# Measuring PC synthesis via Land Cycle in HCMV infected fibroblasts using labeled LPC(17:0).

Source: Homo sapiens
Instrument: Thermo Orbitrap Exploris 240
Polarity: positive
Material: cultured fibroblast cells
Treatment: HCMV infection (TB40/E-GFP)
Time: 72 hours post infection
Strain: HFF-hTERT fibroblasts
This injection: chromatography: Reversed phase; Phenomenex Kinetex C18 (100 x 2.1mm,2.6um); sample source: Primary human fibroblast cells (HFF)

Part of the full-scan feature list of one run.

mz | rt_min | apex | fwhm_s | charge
636.496 | 6.41 | 5.2e4 | 4 | -
986.668 | 6.43 | 8.1e4 | 4 | -
933.525 | 6.43 | 6.5e4 | 5 | -
923.498 | 6.43 | 5.8e4 | 5 | -
608.465 | 6.44 | 1.8e5 | 12 | 1
734.496 | 6.44 | 1.1e5 | 16 | 1
887.498 | 6.44 | 9.7e4 | 5 | -
792.574 | 6.46 | 5.1e5 | 5 | 1
750.564 | 6.46 | 3.7e5 | 21 | 1
775.548 | 6.46 | 3.4e5 | 5 | 1
819.511 | 6.46 | 3.3e5 | 5 | 1
757.537 | 6.46 | 1.3e5 | 7 | -
720.538 | 6.46 | 1.0e5 | 4 | -
251.164 | 6.46 | 8.6e4 | 88 | -
756.478 | 6.46 | 6.0e4 | 16 | -
698.556 | 6.46 | 5.2e4 | 3 | -
690.506 | 6.47 | 3.6e5 | 14 | 1
568.457 | 6.47 | 2.5e5 | 4 | -
551.503 | 6.47 | 1.8e5 | 5 | -
840.574 | 6.47 | 1.4e5 | 6 | 1
833.514 | 6.47 | 1.4e5 | 6 | -
706.538 | 6.47 | 1.3e5 | 7 | 1
791.527 | 6.47 | 1.0e5 | 10 | 1
866.574 | 6.47 | 9.7e4 | 5 | 1
785.512 | 6.47 | 5.1e4 | 9 | -
662.499 | 6.47 | 5.0e4 | 9 | -
668.465 | 6.47 | 4.7e4 | 5 | -
700.488 | 6.48 | 4.7e5 | 11 | 1
366.373 | 6.48 | 4.7e5 | 7 | 1
1026.692 | 6.48 | 3.2e5 | 4 | 1
1048.674 | 6.48 | 2.4e5 | 4 | 1
768.475 | 6.48 | 1.1e5 | 8 | 1
589.519 | 6.48 | 1.0e5 | 6 | -
871.529 | 6.48 | 9.0e4 | 6 | 1
651.534 | 6.48 | 8.5e4 | 5 | -
828.559 | 6.48 | 7.6e4 | 3 | -
811.532 | 6.48 | 7.0e4 | 5 | -
830.493 | 6.48 | 5.4e4 | 12 | -
846.532 | 6.48 | 5.3e4 | 11 | -
788.616 | 6.48 | 5.2e4 | 21 | -
738.564 | 6.50 | 2.4e5 | 7 | 1
928.590 | 6.50 | 2.0e5 | 5 | 1
933.545 | 6.50 | 1.3e5 | 7 | -
801.551 | 6.50 | 1.1e5 | 3 | -
724.488 | 6.50 | 7.4e4 | 13 | -
955.527 | 6.50 | 6.2e4 | 5 | -
809.515 | 6.50 | 6.0e4 | 12 | -
781.499 | 6.50 | 5.7e4 | 5 | -
911.563 | 6.50 | 5.4e4 | 6 | -
634.480 | 6.51 | 2.5e5 | 12 | 1
895.529 | 6.51 | 1.5e5 | 5 | 1
662.475 | 6.51 | 1.4e5 | 7 | 1
240.269 | 6.51 | 9.6e4 | 3 | -
684.457 | 6.51 | 6.9e4 | 7 | -
640.587 | 6.51 | 6.6e4 | 7 | -
844.613 | 6.51 | 5.8e4 | 3 | -
736.548 | 6.51 | 5.4e4 | 7 | -
849.548 | 6.51 | 5.0e4 | 7 | -
521.367 | 6.51 | 4.1e4 | 15 | -
924.268 | 6.52 | 3.7e5 | 4 | 1
890.574 | 6.52 | 1.9e5 | 5 | 1
614.523 | 6.52 | 5.5e4 | 6 | -
409.162 | 6.52 | 5.2e4 | 26 | -
869.553 | 6.52 | 4.7e4 | 3 | -
873.548 | 6.52 | 4.6e4 | 6 | -
610.410 | 6.52 | 4.6e4 | 18 | -
380.352 | 6.52 | 4.3e4 | 7 | -
677.559 | 6.54 | 5.1e5 | 7 | 1
463.378 | 6.54 | 1.5e5 | 6 | -
1038.692 | 6.54 | 1.3e5 | 3 | 1
708.553 | 6.54 | 1.1e5 | 11 | 1
445.367 | 6.54 | 9.2e4 | 4 | -
1060.674 | 6.54 | 8.0e4 | 3 | -
699.540 | 6.54 | 7.5e4 | 7 | -
613.519 | 6.54 | 7.0e4 | 7 | -
917.511 | 6.54 | 4.7e4 | 5 | -
1277.770 | 6.55 | 1.3e5 | 4 | 1
1255.789 | 6.55 | 1.2e5 | 3 | -
536.504 | 6.55 | 5.7e4 | 4 | -
708.536 | 6.55 | 5.3e4 | 8 | -
503.356 | 6.55 | 4.1e4 | 14 | -
883.530 | 6.57 | 4.9e5 | 4 | 1
601.519 | 6.57 | 4.5e5 | 4 | 1
861.550 | 6.57 | 2.7e5 | 4 | 1
905.511 | 6.57 | 2.0e5 | 4 | -
823.545 | 6.57 | 1.8e5 | 6 | 1
802.595 | 6.57 | 1.7e5 | 21 | -
818.590 | 6.57 | 1.3e5 | 5 | 1
274.274 | 6.57 | 8.9e4 | 49 | -
939.671 | 6.57 | 8.2e4 | 3 | -
738.623 | 6.57 | 7.7e4 | 7 | -
938.668 | 6.57 | 7.6e4 | 3 | -
546.360 | 6.57 | 4.4e4 | 11 | -
966.489 | 6.57 | 4.4e4 | 5 | -
741.551 | 6.58 | 1.9e5 | 8 | 1
469.365 | 6.58 | 1.6e5 | 4 | 1
548.504 | 6.58 | 1.4e5 | 4 | -
949.499 | 6.58 | 1.3e5 | 4 | 1
764.579 | 6.58 | 8.2e4 | 13 | -
732.553 | 6.58 | 7.5e4 | 10 | -
